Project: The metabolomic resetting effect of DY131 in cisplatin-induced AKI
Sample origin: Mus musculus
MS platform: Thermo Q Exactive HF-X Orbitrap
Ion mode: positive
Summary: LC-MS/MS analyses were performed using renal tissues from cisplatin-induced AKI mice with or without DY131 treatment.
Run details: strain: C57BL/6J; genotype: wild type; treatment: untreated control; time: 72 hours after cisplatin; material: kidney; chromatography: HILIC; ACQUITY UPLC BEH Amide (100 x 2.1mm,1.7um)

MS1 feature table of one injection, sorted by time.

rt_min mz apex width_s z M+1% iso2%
9.18 269.1 2.1e4 97 - - -
9.18 303.1 1.1e4 8 - - -
9.20 236.1 8.4e4 40 - - -
9.20 325.2 2.9e4 5 - - -
9.20 199.6 2.8e4 7 - - -
9.20 179.6 2.3e4 4 - - -
9.20 81.1 1.3e4 7 - - -
9.20 276.0 1.1e4 24 - - -
9.23 199.1 1.1e5 8 - - -
9.23 310.2 7.4e4 15 - - -
9.23 76.0 6.3e3 6 - - -
9.26 209.1 6.8e4 6 - - -
9.26 344.2 2.4e4 86 - - -
9.26 177.1 2.4e4 13 - - -
9.26 292.2 1.7e4 9 - - -
9.26 82.1 1.5e4 20 - - -
9.26 230.2 1.3e4 17 - - -
9.28 408.2 2.8e4 66 - - -
9.28 195.1 2.5e4 19 - - -
9.28 298.2 1.9e4 15 - - -
9.28 253.2 1.2e4 12 - - -
9.30 369.2 3.3e5 6 1 20 -
9.30 237.2 6.9e4 5 - - -
9.30 294.2 1.9e4 29 - - -
9.30 322.2 1.9e4 45 - - -
9.30 235.1 1.0e4 29 - - -
9.30 290.1 8.6e3 18 - - -
9.31 151.6 2.9e5 8 - - -
9.31 340.0 1.5e4 24 - - -
9.31 307.2 8.1e3 11 - - -
9.31 75.1 6.7e3 26 - - -
9.33 323.2 2.9e4 24 1 31 -
9.33 240.1 8.0e3 9 - - -
9.34 80.0 4.2e4 50 - - -
9.34 251.2 1.6e4 34 - - -
9.34 255.1 1.1e4 26 - - -
9.36 537.2 7.8e3 11 - - -
9.38 209.2 7.6e4 6 - - -
9.38 137.0 7.4e4 65 - - -
9.38 325.2 3.1e4 11 - - -
